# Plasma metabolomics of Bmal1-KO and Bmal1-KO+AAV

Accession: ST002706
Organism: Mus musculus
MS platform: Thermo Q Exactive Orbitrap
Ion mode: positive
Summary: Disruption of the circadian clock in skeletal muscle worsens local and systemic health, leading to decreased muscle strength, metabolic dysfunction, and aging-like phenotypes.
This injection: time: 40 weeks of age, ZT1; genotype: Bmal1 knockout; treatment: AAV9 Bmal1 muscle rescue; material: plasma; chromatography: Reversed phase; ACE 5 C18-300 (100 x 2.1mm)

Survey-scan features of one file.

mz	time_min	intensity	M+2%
186.956	3.61	3.6e5	-
186.980	3.61	1.2e5	-
128.951	3.61	4.3e5	-
235.169	3.61	1.4e5	-
129.055	3.62	1.7e5	-
186.112	3.63	1.4e5	-
160.108	3.63	2.7e5	-
129.054	3.63	1.6e5	-
156.966	3.63	1.5e5	-
185.983	3.63	1.1e5	-
129.054	3.65	1.5e5	-
257.146	3.66	2.5e5	-
148.977	3.70	6.3e5	-
143.997	3.70	2.7e5	-
161.969	3.70	2.5e5	-
130.017	3.70	1.2e5	-
160.096	3.73	1.9e5	-
255.097	3.74	2.0e5	-
83.022	3.76	2.3e5	-
203.052	3.76	1.2e5	-
131.070	3.80	1.5e5	-
113.024	3.84	1.5e5	-
282.119	3.88	6.6e5	-
267.097	3.89	2.9e5	-
243.060	3.99	1.1e5	-
204.134	4.00	3.1e5	-
221.092	4.06	2.2e5	-
169.047	4.07	6.5e5	-
111.044	4.07	1.9e5	-
144.065	4.11	3.8e5	-
357.139	4.20	3.0e5	-
204.134	4.21	6.1e5	-
176.972	4.21	4.6e5	-
141.052	4.39	4.3e5	-
262.037	4.42	1.6e5	-
126.066	4.42	1.8e5	-
125.002	4.42	1.7e5	-
116.966	4.42	1.1e5	-
135.945	4.42	2.5e5	-
268.103	4.50	1.2e5	-
146.081	4.59	1.0e6	-
168.063	4.59	5.5e5	-
76.040	4.61	1.6e5	-
173.078	4.64	8.1e5	-
151.096	4.64	1.9e5	-
213.123	4.64	1.3e5	-
196.154	4.64	1.5e5	-
240.035	4.67	2.4e5	10
122.027	4.67	1.1e5	-
257.146	4.75	1.5e5	-
203.052	4.77	4.4e5	-
166.047	4.78	1.3e5	-
99.044	4.79	2.2e5	-
343.183	4.79	1.6e5	-
113.035	4.79	7.3e5	-
251.063	4.79	5.7e5	-
117.055	4.79	4.2e5	-
144.065	4.80	3.2e5	-
226.104	4.81	8.3e5	-
429.220	4.83	4.2e5	-
167.031	4.83	1.4e5	-
407.238	4.83	1.4e5	-
85.028	4.84	2.9e5	-
206.127	4.84	5.9e5	-
145.049	4.84	1.8e5	-
84.960	4.98	2.7e5	-
203.052	5.03	3.9e5	-
115.039	5.04	4.3e5	-
154.086	5.04	2.1e5	-
155.031	5.05	2.3e5	-
219.133	5.14	2.9e5	-
203.052	5.17	2.9e5	-
102.970	5.24	2.0e5	-
141.052	5.29	1.5e5	-
175.047	5.30	3.0e5	-
129.052	5.38	1.2e5	-
83.022	5.45	2.3e5	-
203.052	5.47	2.0e5	-
153.955	5.51	1.1e5	-
191.021	5.63	2.4e5	8
154.050	5.65	1.2e5	-
141.052	5.70	1.4e5	-
201.073	5.76	1.2e5	-
88.024	5.78	1.0e6	-
242.149	5.85	2.0e5	-
122.019	5.86	1.1e5	-
148.018	5.87	1.5e5	-
184.060	5.88	4.5e5	-
203.052	5.89	1.9e5	-
244.165	5.92	2.0e5	-
185.116	5.93	1.5e5	-
248.148	5.95	6.3e5	-
101.060	5.97	8.0e5	-
199.107	5.99	1.3e5	-
224.127	6.01	2.9e5	-
203.052	6.03	2.4e5	-
190.107	6.04	1.7e5	-
120.024	6.04	4.2e5	-
137.046	6.05	2.3e5	-
255.097	6.06	2.8e5	-
169.133	6.07	4.3e5	-
202.180	6.07	1.7e5	-
146.117	6.09	1.2e5	-
174.123	6.10	7.8e5	-
244.165	6.11	1.1e5	-
199.071	6.11	3.3e5	-
326.086	6.12	8.9e5	3
150.055	6.12	1.7e5	-
104.107	6.13	1.1e5	-
353.133	6.19	1.8e5	-
248.148	6.19	6.4e5	-
278.124	6.19	1.5e5	-
153.040	6.20	6.0e5	-
183.112	6.20	2.1e5	-
223.105	6.20	1.1e5	-
102.034	6.22	5.2e5	-
94.045	6.22	3.4e5	-
88.076	6.22	2.6e5	-
261.144	6.22	1.3e5	-
330.059	6.23	3.0e5	-
157.083	6.24	1.9e5	-
178.053	6.24	6.5e5	5
241.154	6.24	5.2e5	-
200.035	6.24	1.7e5	-
152.034	6.25	1.8e5	-
115.039	6.28	2.0e5	-
345.176	6.29	1.4e5	-
156.042	6.30	7.2e5	7
199.987	6.30	1.9e5	-
146.117	6.31	1.2e5	-
82.538	6.31	7.8e5	-
130.966	6.32	7.4e5	-
245.149	6.32	1.1e5	-
83.061	6.32	8.0e5	-
99.513	6.32	3.4e5	-
257.146	6.32	3.2e5	-
113.964	6.32	2.9e5	-
173.128	6.32	1.6e5	-
159.065	6.32	1.4e5	-
102.013	6.32	1.2e5	-
297.144	6.33	1.7e5	-
91.028	6.33	1.6e5	-
111.020	6.34	1.5e5	-
98.512	6.34	1.0e6	-
91.054	6.34	7.2e5	-
102.034	6.34	5.9e5	-
94.045	6.34	5.5e5	-
70.013	6.34	4.7e5	-
81.521	6.34	4.4e5	-
110.020	6.34	2.4e5	-
97.029	6.34	2.3e5	-
194.088	6.34	1.0e6	-
210.050	6.34	9.1e5	-
155.080	6.34	5.0e5	-
137.069	6.34	2.1e5	-
534.189	6.34	1.5e5	-
119.073	6.34	1.4e5	-
204.042	6.35	9.9e5	-
77.039	6.35	7.6e5	-
118.065	6.35	2.7e5	-
250.038	6.35	2.2e5	-
397.109	6.35	1.6e5	-
174.148	6.35	7.6e5	-
125.097	6.35	4.2e5	-
79.054	6.35	3.7e5	-
104.062	6.35	3.0e5	-
167.032	6.35	2.1e5	-
173.102	6.35	1.7e5	-
584.169	6.35	1.5e5	-
78.046	6.35	1.1e5	-
121.078	6.35	4.3e5	-
148.076	6.35	3.0e5	-
74.024	6.35	2.4e5	-
331.164	6.35	2.1e5	-
109.075	6.35	3.0e5	-
190.085	6.36	1.8e5	-
154.967	6.36	1.2e5	-
256.115	6.36	1.1e5	-
120.117	6.37	3.4e5	-
174.110	6.37	2.0e5	-
162.998	6.37	1.8e5	-
100.510	6.37	1.7e5	-
156.966	6.37	1.7e5	-
89.507	6.37	1.4e5	-
157.122	6.37	1.8e5	-
156.138	6.37	1.7e5	-
158.027	6.37	1.4e5	-
158.003	6.37	6.4e5	-
159.065	6.37	1.3e5	-
271.091	6.38	3.5e5	-
279.158	6.38	1.2e5	-
293.073	6.38	5.7e5	-
130.008	6.38	3.4e5	-
309.047	6.38	1.7e5	-
163.111	6.38	1.6e5	-
220.181	6.38	1.1e5	-
325.088	6.39	3.2e5	-
171.112	6.39	1.1e5	-
83.536	6.40	1.6e5	-
341.062	6.40	1.2e5	-
